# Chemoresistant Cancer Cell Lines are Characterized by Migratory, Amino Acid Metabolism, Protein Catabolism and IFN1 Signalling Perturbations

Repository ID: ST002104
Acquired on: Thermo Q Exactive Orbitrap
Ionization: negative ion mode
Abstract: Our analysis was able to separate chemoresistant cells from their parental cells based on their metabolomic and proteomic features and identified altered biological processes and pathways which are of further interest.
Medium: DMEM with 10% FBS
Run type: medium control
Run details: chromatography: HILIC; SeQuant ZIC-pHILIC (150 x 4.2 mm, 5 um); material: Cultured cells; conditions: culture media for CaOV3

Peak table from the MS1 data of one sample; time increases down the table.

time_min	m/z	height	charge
14.38	162.998	3.9e5	-
14.38	480.854	3.8e5	-
14.38	225.061	3.5e5	-
14.40	474.966	2.3e6	-
14.40	352.945	2.0e6	-
14.40	203.017	1.8e6	-
14.40	149.045	1.5e6	-
14.40	496.947	1.3e6	-
14.40	134.847	1.3e6	-
14.40	127.001	1.2e6	-
14.40	268.963	1.1e6	-
14.40	406.916	1.0e6	-
14.40	134.886	9.8e5	-
14.40	527.948	9.5e5	-
14.40	134.879	8.7e5	-
14.40	152.044	6.6e5	-
14.40	171.027	6.3e5	-
14.40	245.001	6.3e5	-
14.40	514.937	5.9e5	-
14.40	162.049	5.8e5	-
14.40	392.963	5.8e5	-
14.40	575.989	5.7e5	-
14.40	288.991	5.3e5	-
14.40	395.925	5.3e5	-
14.40	452.984	4.6e5	-
14.40	216.970	4.6e5	-
14.40	444.956	4.6e5	-
14.40	396.860	4.4e5	-
14.40	188.911	4.4e5	-
14.40	655.027	4.1e5	-
14.40	136.881	3.5e5	-
14.40	85.029	3.5e5	-
14.40	125.024	3.4e5	-
14.40	427.043	3.3e5	-
14.41	142.996	2.4e6	-
14.41	218.949	1.8e6	-
14.41	223.019	1.4e6	-
14.41	206.988	1.4e6	-
14.41	542.891	8.5e5	-
14.41	258.942	7.0e5	-
14.41	438.879	5.4e5	-
14.41	461.954	5.1e5	-
14.41	173.006	4.6e5	-
14.41	374.926	4.1e5	-
14.41	288.966	4.0e5	-
14.43	330.963	2.4e6	-
14.43	125.993	2.0e6	-
14.43	224.999	1.8e6	-
14.43	100.001	1.1e6	-
14.43	183.027	6.6e5	-
14.43	139.001	5.4e5	-
14.43	403.082	5.1e5	-
14.43	677.011	4.2e5	-
14.43	626.872	4.1e5	-
14.43	154.020	4.0e5	-
14.43	310.972	3.5e5	-
14.43	390.946	2.8e5	-
14.44	290.945	2.3e6	-
14.44	131.035	1.9e6	-
14.44	263.038	1.4e6	-
14.44	332.916	1.2e6	-
14.44	256.926	1.2e6	-
14.44	308.981	7.9e5	-
14.44	219.048	6.9e5	-
14.44	194.988	6.7e5	-
14.44	304.939	6.0e5	-
14.44	152.978	5.3e5	-
14.44	312.953	5.2e5	-
14.44	616.906	4.7e5	-
14.44	434.864	4.4e5	-
14.44	503.947	3.9e5	-
14.44	246.031	3.9e5	-
14.44	334.925	3.7e5	-
14.44	434.949	3.1e5	-
14.44	241.030	2.8e5	-
14.46	381.100	1.6e6	-
14.46	412.966	9.1e5	-
14.46	417.077	5.0e5	-
14.46	115.964	4.5e5	-
14.46	310.114	4.4e5	-
14.46	114.027	4.2e5	-
14.46	95.014	4.0e5	-
14.46	131.054	3.7e5	-
14.46	545.937	3.1e5	-
14.46	494.886	3.0e5	-
14.47	87.009	6.8e5	-
14.47	104.954	5.8e5	-
14.47	258.996	5.5e5	-
14.47	222.954	4.9e5	-
14.47	554.907	4.7e5	-
14.47	328.901	4.0e5	-
14.47	364.961	4.0e5	-
14.47	119.054	3.4e5	-
14.47	413.915	3.2e5	-
14.47	491.933	3.0e5	-
14.47	372.974	2.6e5	-
14.49	188.009	8.8e5	-
14.49	280.978	4.1e5	-
14.49	120.038	3.8e5	-
14.49	244.918	3.5e5	-
